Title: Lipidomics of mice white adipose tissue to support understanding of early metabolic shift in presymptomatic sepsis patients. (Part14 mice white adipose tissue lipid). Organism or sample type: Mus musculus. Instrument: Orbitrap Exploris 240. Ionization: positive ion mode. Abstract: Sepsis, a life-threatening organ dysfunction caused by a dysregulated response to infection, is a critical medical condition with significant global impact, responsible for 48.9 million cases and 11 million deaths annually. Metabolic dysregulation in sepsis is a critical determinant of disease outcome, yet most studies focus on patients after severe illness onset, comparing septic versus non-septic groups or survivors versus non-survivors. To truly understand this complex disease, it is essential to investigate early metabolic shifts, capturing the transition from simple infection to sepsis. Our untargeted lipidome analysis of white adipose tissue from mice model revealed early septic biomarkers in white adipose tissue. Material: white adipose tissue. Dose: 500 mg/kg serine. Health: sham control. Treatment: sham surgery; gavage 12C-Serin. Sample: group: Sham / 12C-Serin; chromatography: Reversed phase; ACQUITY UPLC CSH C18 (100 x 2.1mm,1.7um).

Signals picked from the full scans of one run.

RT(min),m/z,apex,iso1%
13.43,937.127,1.9e6,85
13.43,794.313,1.8e6,65
13.43,777.234,1.4e6,-
13.43,940.127,1.2e6,-
13.43,1099.216,1.1e6,-
13.43,1114.279,6.6e5,-
13.44,800.268,1.9e6,65
13.44,662.572,1.6e6,57
13.44,1148.311,1.4e6,-
13.44,1010.168,1.1e6,-
13.44,780.589,9.7e5,-
13.45,817.192,3.7e6,78
13.45,1149.311,1.8e6,106
13.45,799.668,1.2e6,58
13.45,1268.241,9.9e5,-
13.45,954.300,6.8e5,-
13.45,821.190,6.1e5,-
13.45,1235.248,5.5e5,-
13.46,1034.380,4.0e6,94
13.46,891.212,2.0e6,76
13.46,1208.272,1.2e6,-
13.46,1024.358,1.1e6,-
13.46,834.221,9.3e5,-
13.48,972.295,1.9e6,-
13.48,852.265,1.4e6,-
13.48,801.162,1.4e6,81
13.48,1025.361,1.2e6,62
13.48,624.557,1.1e6,52
13.48,1212.269,6.8e5,-
13.49,849.273,7.4e6,81
13.49,1210.272,1.4e6,-
13.49,832.293,1.2e6,-
13.49,834.293,8.4e5,-
13.49,906.333,5.1e5,-
13.50,990.188,7.8e6,-
13.50,1344.239,1.2e6,-
13.50,728.265,1.1e6,-
13.50,904.333,8.4e5,-
13.50,881.157,6.0e5,-
13.50,815.211,5.2e5,-
